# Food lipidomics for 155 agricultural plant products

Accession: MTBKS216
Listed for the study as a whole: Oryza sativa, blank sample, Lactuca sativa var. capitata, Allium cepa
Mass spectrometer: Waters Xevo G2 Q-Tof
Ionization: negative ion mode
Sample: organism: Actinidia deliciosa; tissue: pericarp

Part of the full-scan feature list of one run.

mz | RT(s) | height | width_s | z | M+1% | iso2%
257.823 | 3 | 1.8e2 | 1 | - | - | -
137.009 | 4 | 1.3e2 | 4 | - | - | -
235.913 | 4 | 1.2e2 | 2 | - | - | -
255.821 | 5 | 5.5e2 | 2 | - | - | -
187.859 | 5 | 1.9e2 | 2 | - | - | -
279.905 | 5 | 3.6e2 | 2 | - | - | -
221.839 | 5 | 4.6e2 | 2 | - | - | -
178.974 | 6 | 2.8e2 | 2 | - | - | -
178.979 | 7 | 2.5e2 | 2 | - | - | -
106.042 | 7 | 2.4e2 | 4 | - | - | -
132.869 | 7 | 1.7e2 | 1 | - | - | -
109.042 | 8 | 4.3e2 | 4 | - | - | -
121.039 | 8 | 2.4e2 | 3 | - | - | -
279.910 | 9 | 3.2e2 | 4 | - | - | -
149.934 | 9 | 1.2e2 | 2 | - | - | -
132.865 | 9 | 1.3e2 | 7 | - | - | -
192.023 | 9 | 1.5e2 | 2 | - | - | -
102.950 | 10 | 2.1e2 | 2 | - | - | -
119.021 | 10 | 1.7e2 | 3 | - | - | -
155.950 | 11 | 3.0e2 | 4 | - | - | -
220.844 | 11 | 1.8e2 | 1 | - | - | -
197.808 | 11 | 4.1e2 | 2 | - | - | -
144.881 | 11 | 3.1e2 | 1 | - | - | -
106.039 | 11 | 1.9e2 | 3 | - | - | -
121.042 | 11 | 1.7e2 | 3 | - | - | -
199.804 | 12 | 2.8e2 | 3 | - | - | -
162.839 | 12 | 2.0e2 | 2 | - | - | -
178.976 | 12 | 2.0e2 | 3 | - | - | -
109.042 | 12 | 5.7e2 | 2 | - | - | -
147.938 | 12 | 1.7e2 | 5 | - | - | -
322.715 | 13 | 3.5e2 | 1 | - | - | -
120.062 | 13 | 1.4e2 | 2 | - | - | -
134.863 | 13 | 1.1e2 | 1 | - | - | -
137.007 | 13 | 2.2e2 | 2 | - | - | -
391.107 | 14 | 5.1e2 | 5 | - | - | -
573.100 | 14 | 4.5e2 | 9 | - | - | -
1151.256 | 14 | 3.1e2 | 7 | 1 | 97 | -
576.634 | 14 | 2.5e2 | 5 | - | - | -
167.036 | 18 | 3.0e2 | 8 | - | - | -
119.022 | 18 | 1.2e2 | 7 | - | - | -
1057.521 | 20 | 5.3e2 | 9 | - | - | -
203.022 | 22 | 1.7e2 | 5 | - | - | -
144.881 | 22 | 3.1e2 | 15 | - | - | -
549.306 | 22 | 2.2e2 | 7 | - | - | -
1083.530 | 23 | 4.4e2 | 8 | - | - | -
965.476 | 24 | 4.0e2 | 6 | - | - | -
493.223 | 24 | 3.2e2 | 5 | - | - | -
951.501 | 24 | 3.1e2 | 8 | - | - | -
515.308 | 24 | 5.1e2 | 6 | - | - | -
1097.511 | 25 | 5.4e2 | 7 | 1 | 50 | -
182.922 | 25 | 3.8e2 | 3 | - | - | -
134.866 | 25 | 3.7e2 | 2 | - | - | -
563.330 | 25 | 3.5e2 | 5 | - | - | -
1085.532 | 25 | 3.4e2 | 9 | - | - | -
132.867 | 25 | 2.8e2 | 2 | - | - | -
502.330 | 25 | 2.7e2 | 3 | - | - | -
565.341 | 25 | 2.3e2 | 9 | - | - | -
374.875 | 25 | 2.1e2 | 5 | - | - | -
159.016 | 26 | 1.2e2 | 5 | - | - | -
549.346 | 26 | 2.3e2 | 3 | - | - | -
516.305 | 27 | 4.4e2 | 3 | - | - | -
109.043 | 27 | 3.2e2 | 4 | - | - | -
276.891 | 27 | 1.6e2 | 6 | - | - | -
520.338 | 28 | 2.5e2 | 4 | - | - | -
952.493 | 29 | 1.7e2 | 9 | - | - | -
155.949 | 29 | 2.6e2 | 2 | - | - | -
315.948 | 30 | 1.1e2 | 4 | - | - | -
332.952 | 30 | 4.7e2 | 8 | - | - | -
515.302 | 30 | 3.1e2 | 2 | - | - | -
563.321 | 30 | 2.6e2 | 5 | - | - | -
129.018 | 30 | 1.4e2 | 6 | - | - | -
182.842 | 30 | 1.3e2 | 3 | - | - | -
181.964 | 31 | 5.6e2 | 5 | - | - | -
144.877 | 31 | 4.0e2 | 3 | - | - | -
146.039 | 31 | 1.2e2 | 3 | - | - | -
533.314 | 32 | 5.4e2 | 3 | - | - | -
290.994 | 32 | 2.7e2 | 4 | - | - | -
173.007 | 32 | 2.3e2 | 4 | - | - | -
142.879 | 32 | 2.2e2 | 5 | - | - | -
1084.524 | 32 | 2.0e2 | 5 | - | - | -
342.936 | 32 | 1.1e2 | 3 | - | - | -
322.718 | 33 | 2.2e2 | 6 | - | - | -
225.955 | 34 | 5.4e2 | 7 | - | - | -
183.950 | 35 | 2.5e2 | 4 | - | - | -
100.931 | 35 | 2.2e2 | 6 | - | - | -
390.956 | 35 | 1.5e2 | 6 | - | - | -
99.926 | 35 | 1.6e2 | 4 | - | - | -
123.059 | 35 | 1.9e2 | 2 | - | - | -
137.009 | 35 | 1.5e2 | 3 | - | - | -
134.036 | 35 | 1.0e2 | 4 | - | - | -
320.962 | 36 | 2.1e2 | 3 | - | - | -
109.044 | 36 | 3.1e2 | 3 | - | - | -
142.883 | 36 | 3.0e2 | 3 | - | - | -
545.316 | 36 | 1.9e2 | 2 | - | - | -
158.973 | 36 | 2.9e2 | 2 | - | - | -
485.286 | 37 | 3.4e2 | 4 | - | - | -
221.902 | 37 | 2.9e2 | 2 | - | - | -
181.967 | 38 | 4.1e2 | 7 | - | - | -
155.952 | 38 | 2.7e2 | 3 | - | - | -
483.310 | 38 | 2.3e2 | 4 | - | - | -
497.303 | 38 | 1.7e2 | 3 | - | - | -
243.970 | 38 | 2.0e2 | 5 | - | - | -
231.941 | 39 | 2.7e2 | 2 | - | - | -
99.925 | 39 | 2.7e2 | 2 | - | - | -
289.021 | 39 | 2.1e2 | 2 | - | - | -
471.306 | 39 | 1.2e2 | 3 | - | - | -
181.971 | 39 | 3.3e2 | 3 | - | - | -
530.322 | 39 | 2.8e2 | 2 | - | - | -
215.936 | 39 | 2.4e2 | 3 | - | - | -
173.006 | 39 | 1.7e2 | 1 | - | - | -
319.953 | 39 | 1.0e2 | 2 | - | - | -
177.912 | 39 | 2.6e2 | 2 | - | - | -
275.016 | 39 | 1.6e2 | 1 | - | - | -
332.953 | 40 | 3.0e2 | 2 | - | - | -
519.332 | 40 | 2.7e2 | 4 | - | - | -
488.313 | 40 | 4.9e2 | 5 | - | - | -
181.965 | 40 | 3.8e2 | 2 | - | - | -
322.712 | 40 | 3.7e2 | 7 | - | - | -
320.718 | 40 | 3.6e2 | 4 | - | - | -
100.934 | 41 | 3.9e2 | 4 | - | - | -
199.944 | 41 | 1.6e2 | 4 | - | - | -
191.058 | 41 | 4.0e2 | 5 | - | - | -
485.291 | 41 | 3.6e2 | 1 | - | - | -
324.707 | 41 | 2.0e2 | 2 | - | - | -
142.883 | 41 | 1.5e2 | 2 | - | - | -
116.005 | 42 | 2.9e2 | 3 | - | - | -
293.182 | 42 | 1.4e2 | 2 | - | - | -
130.040 | 42 | 1.1e2 | 4 | - | - | -
533.318 | 42 | 2.5e2 | 2 | - | - | -
192.021 | 42 | 2.5e2 | 3 | - | - | -
649.369 | 42 | 1.8e2 | 2 | - | - | -
320.714 | 42 | 5.5e2 | 2 | - | - | -
187.942 | 42 | 3.6e2 | 5 | - | - | -
173.006 | 43 | 2.6e2 | 1 | - | - | -
158.972 | 43 | 1.5e2 | 2 | - | - | -
225.957 | 43 | 3.4e2 | 2 | - | - | -
109.040 | 43 | 5.4e2 | 6 | - | - | -
332.950 | 43 | 3.0e2 | 3 | - | - | -
243.970 | 43 | 2.1e2 | 2 | - | - | -
275.025 | 43 | 1.3e2 | 2 | - | - | -
545.315 | 43 | 1.2e2 | 2 | - | - | -
389.955 | 43 | 3.3e2 | 2 | - | - | -
527.299 | 43 | 2.8e2 | 2 | - | - | -
489.319 | 44 | 1.8e2 | 2 | - | - | -
431.874 | 44 | 1.2e2 | 1 | - | - | -
167.876 | 44 | 1.1e2 | 2 | - | - | -
121.041 | 44 | 1.0e2 | 2 | - | - | -
192.022 | 44 | 2.2e2 | 3 | - | - | -
502.324 | 44 | 3.8e2 | 2 | - | - | -
533.305 | 44 | 2.7e2 | 2 | - | - | -
134.035 | 45 | 2.3e2 | 2 | - | - | -
183.949 | 45 | 1.9e2 | 3 | - | - | -
225.958 | 45 | 3.3e2 | 2 | - | - | -
471.302 | 45 | 2.7e2 | 2 | - | - | -
549.343 | 45 | 2.1e2 | 1 | - | - | -
320.957 | 45 | 1.8e2 | 4 | - | - | -
99.925 | 45 | 1.7e2 | 3 | - | - | -
135.020 | 45 | 1.5e2 | 1 | - | - | -
649.366 | 45 | 3.1e2 | 2 | - | - | -
332.948 | 45 | 2.7e2 | 2 | - | - | -
199.943 | 45 | 2.5e2 | 2 | - | - | -
547.329 | 45 | 1.7e2 | 2 | - | - | -
320.708 | 46 | 3.3e2 | 1 | - | - | -
390.954 | 46 | 1.5e2 | 3 | - | - | -
488.867 | 46 | 1.4e2 | 3 | - | - | -
488.313 | 46 | 3.1e2 | 2 | - | - | -
129.019 | 46 | 2.0e2 | 3 | - | - | -
144.880 | 46 | 3.8e2 | 3 | - | - | -
142.881 | 46 | 2.7e2 | 3 | - | - | -
107.025 | 46 | 2.6e2 | 2 | - | - | -
192.026 | 47 | 3.0e2 | 2 | - | - | -
490.329 | 47 | 1.3e2 | 2 | - | - | -
109.038 | 47 | 5.2e2 | 2 | - | - | -
100.932 | 47 | 4.5e2 | 2 | - | - | -
191.055 | 47 | 4.0e2 | 3 | - | - | -
341.903 | 47 | 1.5e2 | 3 | - | - | -
187.944 | 47 | 1.7e2 | 1 | - | - | -
136.051 | 48 | 1.4e2 | 1 | - | - | -
182.834 | 48 | 1.5e2 | 3 | - | - | -
489.320 | 49 | 3.5e2 | 2 | - | - | -
173.004 | 49 | 2.7e2 | 2 | - | - | -
324.713 | 49 | 1.3e2 | 2 | - | - | -
183.946 | 50 | 1.9e2 | 4 | - | - | -
155.948 | 50 | 4.7e2 | 1 | - | - | -
121.039 | 50 | 1.7e2 | 3 | - | - | -
389.953 | 50 | 2.1e2 | 3 | - | - | -
109.045 | 50 | 1.4e2 | 2 | - | - | -
547.330 | 50 | 5.1e2 | 3 | - | - | -
547.334 | 51 | 4.5e2 | 2 | - | - | -
177.911 | 51 | 2.5e2 | 2 | - | - | -
487.350 | 51 | 4.1e2 | 2 | - | - | -
158.974 | 51 | 2.2e2 | 1 | - | - | -
765.416 | 51 | 1.2e2 | 2 | - | - | -
192.022 | 51 | 5.1e2 | 1 | - | - | -
134.020 | 51 | 2.6e2 | 6 | - | - | -
187.941 | 51 | 1.8e2 | 5 | - | - | -
225.960 | 51 | 2.2e2 | 3 | - | - | -
347.022 | 52 | 1.8e2 | 2 | - | - | -
144.921 | 52 | 1.6e2 | 2 | - | - | -
322.712 | 52 | 3.3e2 | 2 | - | - | -
291.197 | 52 | 2.1e2 | 3 | - | - | -
549.335 | 52 | 1.8e2 | 1 | - | - | -
504.346 | 53 | 2.6e2 | 3 | - | - | -
389.959 | 53 | 2.6e2 | 2 | - | - | -
144.881 | 53 | 1.7e2 | 2 | - | - | -
547.326 | 53 | 4.8e2 | 5 | - | - | -
155.952 | 53 | 2.3e2 | 3 | - | - | -
173.009 | 53 | 2.8e2 | 3 | - | - | -
181.969 | 53 | 2.2e2 | 4 | - | - | -
192.020 | 53 | 1.5e2 | 1 | - | - | -
532.335 | 53 | 3.7e2 | 3 | - | - | -
119.025 | 53 | 1.6e2 | 2 | - | - | -
191.061 | 53 | 1.5e2 | 4 | - | - | -
183.948 | 54 | 2.2e2 | 2 | - | - | -
106.041 | 54 | 1.4e2 | 3 | - | - | -
549.346 | 54 | 2.2e2 | 2 | - | - | -
221.901 | 55 | 2.7e2 | 3 | - | - | -
191.056 | 55 | 2.5e2 | 3 | - | - | -
130.041 | 55 | 2.2e2 | 1 | - | - | -
180.838 | 55 | 5.6e2 | 2 | - | - | -
192.024 | 55 | 2.6e2 | 1 | - | - | -
136.048 | 55 | 1.3e2 | 1 | - | - | -
265.148 | 55 | 3.2e2 | 2 | - | - | -
121.042 | 55 | 1.4e2 | 3 | - | - | -
137.008 | 56 | 1.9e2 | 3 | - | - | -
158.972 | 56 | 4.0e2 | 1 | - | - | -
389.954 | 56 | 3.2e2 | 3 | - | - | -
322.711 | 56 | 4.4e2 | 2 | - | - | -
101.933 | 56 | 1.2e2 | 2 | - | - | -
447.956 | 56 | 1.2e2 | 3 | - | - | -
107.025 | 57 | 3.1e2 | 3 | - | - | -
221.905 | 57 | 2.3e2 | 2 | - | - | -
142.882 | 57 | 1.6e2 | 2 | - | - | -
222.909 | 57 | 2.4e2 | 1 | - | - | -
732.273 | 57 | 1.3e2 | 1 | - | - | -
180.842 | 58 | 5.7e2 | 4 | - | - | -
279.913 | 58 | 1.9e2 | 2 | - | - | -
547.319 | 58 | 2.0e2 | 1 | - | - | -
265.145 | 58 | 3.4e2 | 1 | - | - | -
100.930 | 58 | 2.6e2 | 4 | - | - | -
324.715 | 58 | 2.1e2 | 3 | - | - | -
732.290 | 59 | 1.8e2 | 3 | - | - | -
137.012 | 59 | 1.4e2 | 2 | - | - | -
221.841 | 59 | 3.3e2 | 3 | - | - | -
119.026 | 59 | 1.8e2 | 3 | - | - | -
100.934 | 60 | 4.7e2 | 3 | - | - | -
489.349 | 61 | 5.3e2 | 9 | - | - | -
148.056 | 62 | 1.6e2 | 6 | - | - | -
192.024 | 62 | 1.5e2 | 2 | - | - | -
219.844 | 62 | 1.4e2 | 6 | - | - | -
732.276 | 62 | 4.6e2 | 3 | - | - | -
315.195 | 63 | 2.1e2 | 2 | - | - | -
137.008 | 63 | 2.0e2 | 6 | - | - | -
976.701 | 64 | 2.1e2 | 5 | - | - | -
633.281 | 64 | 1.7e2 | 4 | - | - | -
144.881 | 64 | 2.6e2 | 4 | - | - | -
435.960 | 65 | 1.8e2 | 3 | - | - | -
743.259 | 65 | 1.2e2 | 3 | - | - | -
121.041 | 65 | 1.1e2 | 8 | - | - | -
279.910 | 65 | 2.7e2 | 3 | - | - | -
158.974 | 65 | 2.5e2 | 4 | - | - | -
322.716 | 66 | 3.9e2 | 8 | - | - | -
221.841 | 66 | 1.2e2 | 2 | - | - | -
107.025 | 67 | 3.2e2 | 3 | - | - | -
732.284 | 67 | 2.3e2 | 2 | - | - | -
322.711 | 67 | 3.5e2 | 3 | - | - | -
320.722 | 67 | 2.2e2 | 3 | - | - | -
221.900 | 67 | 3.5e2 | 3 | - | - | -
187.941 | 67 | 1.0e2 | 2 | - | - | -
324.715 | 68 | 4.8e2 | 2 | - | - | -
109.042 | 68 | 4.2e2 | 4 | - | - | -
389.953 | 68 | 1.9e2 | 2 | - | - | -
431.870 | 68 | 1.3e2 | 2 | - | - | -
183.949 | 69 | 3.0e2 | 1 | - | - | -
192.026 | 69 | 2.4e2 | 3 | - | - | -
219.846 | 69 | 1.4e2 | 2 | - | - | -
101.936 | 70 | 2.5e2 | 3 | - | - | -
221.844 | 70 | 2.1e2 | 2 | - | - | -
119.025 | 70 | 1.6e2 | 2 | - | - | -
235.915 | 70 | 1.2e2 | 3 | - | - | -
219.842 | 71 | 3.4e2 | 1 | - | - | -
137.014 | 71 | 1.4e2 | 2 | - | - | -
324.711 | 71 | 2.0e2 | 3 | - | - | -
122.036 | 71 | 1.1e2 | 3 | - | - | -
318.718 | 72 | 2.3e2 | 4 | - | - | -
144.884 | 72 | 1.6e2 | 3 | - | - | -
221.905 | 73 | 3.0e2 | 2 | - | - | -
99.925 | 73 | 1.8e2 | 3 | - | - | -
144.021 | 73 | 1.4e2 | 3 | - | - | -
145.927 | 74 | 1.6e2 | 2 | - | - | -
299.203 | 74 | 1.3e2 | 3 | - | - | -
134.033 | 74 | 1.4e2 | 3 | - | - | -
130.043 | 74 | 1.2e2 | 2 | - | - | -
197.811 | 74 | 1.1e2 | 2 | - | - | -
320.719 | 74 | 4.4e2 | 3 | - | - | -
322.718 | 75 | 4.2e2 | 2 | - | - | -
142.883 | 75 | 1.7e2 | 2 | - | - | -
121.042 | 75 | 2.1e2 | 3 | - | - | -
279.904 | 76 | 3.3e2 | 4 | - | - | -
167.876 | 76 | 1.7e2 | 2 | - | - | -
144.927 | 76 | 1.4e2 | 3 | - | - | -
106.042 | 76 | 2.2e2 | 3 | - | - | -
215.937 | 77 | 1.9e2 | 1 | - | - | -
222.913 | 77 | 1.8e2 | 1 | - | - | -
173.012 | 77 | 1.8e2 | 2 | - | - | -
634.386 | 77 | 4.6e2 | 5 | - | - | -
562.321 | 77 | 3.8e2 | 3 | - | - | -
144.880 | 77 | 3.4e2 | 3 | - | - | -
485.323 | 77 | 2.4e2 | 3 | - | - | -
155.952 | 77 | 2.2e2 | 4 | - | - | -
389.961 | 78 | 2.4e2 | 2 | - | - | -
122.035 | 78 | 1.7e2 | 2 | - | - | -
136.054 | 78 | 1.4e2 | 2 | - | - | -
235.918 | 78 | 1.2e2 | 4 | - | - | -
221.900 | 78 | 3.3e2 | 5 | - | - | -
199.942 | 78 | 1.9e2 | 2 | - | - | -
107.024 | 78 | 1.4e2 | 3 | - | - | -
311.171 | 78 | 4.2e2 | 4 | - | - | -
129.019 | 79 | 2.1e2 | 4 | - | - | -
435.956 | 79 | 1.7e2 | 1 | - | - | -
176.907 | 79 | 1.3e2 | 2 | - | - | -
158.975 | 79 | 3.2e2 | 3 | - | - | -
485.329 | 79 | 4.2e2 | 2 | - | - | -
182.836 | 79 | 1.2e2 | 7 | - | - | -
137.011 | 79 | 2.3e2 | 2 | - | - | -
173.007 | 79 | 2.2e2 | 2 | - | - | -
299.203 | 79 | 2.0e2 | 2 | - | - | -
116.928 | 79 | 1.2e2 | 5 | - | - | -
485.340 | 80 | 4.6e2 | 2 | - | - | -
144.883 | 80 | 1.8e2 | 4 | - | - | -
183.942 | 80 | 1.5e2 | 1 | - | - | -
219.841 | 80 | 2.9e2 | 2 | - | - | -
222.909 | 80 | 1.6e2 | 3 | - | - | -
106.040 | 80 | 1.3e2 | 4 | - | - | -
324.710 | 81 | 2.5e2 | 2 | - | - | -
192.019 | 81 | 1.9e2 | 3 | - | - | -
474.263 | 81 | 3.2e2 | 4 | - | - | -
219.847 | 81 | 2.9e2 | 2 | - | - | -
485.322 | 81 | 3.8e2 | 1 | - | - | -
177.912 | 82 | 1.4e2 | 1 | - | - | -
106.040 | 82 | 1.3e2 | 4 | - | - | -
320.718 | 82 | 3.9e2 | 2 | - | - | -
331.951 | 82 | 3.9e2 | 2 | - | - | -
457.941 | 82 | 2.3e2 | 2 | - | - | -
144.879 | 83 | 1.6e2 | 1 | - | - | -
137.012 | 83 | 1.6e2 | 2 | - | - | -
173.008 | 83 | 1.3e2 | 4 | - | - | -
299.198 | 83 | 2.4e2 | 1 | - | - | -
281.910 | 84 | 2.8e2 | 2 | - | - | -
167.876 | 84 | 1.0e2 | 1 | - | - | -
235.921 | 84 | 1.1e2 | 3 | - | - | -
197.808 | 85 | 3.6e2 | 2 | - | - | -
389.950 | 85 | 1.9e2 | 4 | - | - | -
324.705 | 85 | 1.5e2 | 2 | - | - | -
331.951 | 85 | 1.4e2 | 3 | - | - | -
134.017 | 85 | 2.6e2 | 3 | - | - | -
533.358 | 85 | 2.5e2 | 2 | - | - | -
142.885 | 85 | 2.2e2 | 7 | - | - | -
635.397 | 86 | 1.3e2 | 2 | - | - | -
324.724 | 86 | 4.3e2 | 1 | - | - | -
219.849 | 86 | 3.0e2 | 2 | - | - | -
197.814 | 86 | 1.8e2 | 2 | - | - | -
293.173 | 88 | 4.1e2 | 2 | - | - | -
221.901 | 88 | 2.6e2 | 3 | - | - | -
472.354 | 88 | 1.6e2 | 3 | - | - | -
527.347 | 88 | 1.3e2 | 2 | - | - | -
169.873 | 88 | 1.1e2 | 2 | - | - | -
110.036 | 88 | 1.2e2 | 3 | - | - | -
533.350 | 89 | 3.2e2 | 2 | - | - | -
182.841 | 89 | 2.4e2 | 2 | - | - | -
144.879 | 89 | 2.0e2 | 8 | - | - | -
634.382 | 89 | 3.5e2 | 2 | - | - | -
257.819 | 89 | 1.1e2 | 3 | - | - | -
320.715 | 90 | 5.6e2 | 2 | - | - | -
559.319 | 90 | 2.6e2 | 3 | - | - | -
696.376 | 90 | 2.4e2 | 2 | - | - | -
147.937 | 90 | 2.7e2 | 3 | - | - | -
106.039 | 90 | 1.0e2 | 1 | - | - | -
221.905 | 91 | 3.0e2 | 3 | - | - | -
192.029 | 91 | 2.3e2 | 1 | - | - | -
318.716 | 91 | 1.5e2 | 4 | - | - | -
279.912 | 91 | 2.5e2 | 3 | - | - | -
109.036 | 91 | 4.0e2 | 2 | - | - | -
129.019 | 91 | 2.1e2 | 2 | - | - | -
285.939 | 91 | 1.1e2 | 3 | - | - | -
215.934 | 92 | 1.9e2 | 2 | - | - | -
158.971 | 92 | 5.6e2 | 2 | - | - | -
144.884 | 92 | 3.2e2 | 4 | - | - | -
255.821 | 92 | 1.7e2 | 5 | - | - | -
183.944 | 92 | 2.5e2 | 2 | - | - | -
471.342 | 93 | 2.8e2 | 1 | - | - | -
320.720 | 93 | 3.0e2 | 3 | - | - | -
634.383 | 93 | 2.6e2 | 3 | - | - | -
633.385 | 94 | 4.4e2 | 3 | - | - | -
235.916 | 94 | 1.1e2 | 3 | - | - | -
109.041 | 95 | 5.5e2 | 3 | - | - | -
106.040 | 95 | 2.2e2 | 2 | - | - | -
121.046 | 95 | 1.8e2 | 1 | - | - | -
184.951 | 95 | 2.6e2 | 3 | - | - | -
107.027 | 95 | 2.2e2 | 2 | - | - | -
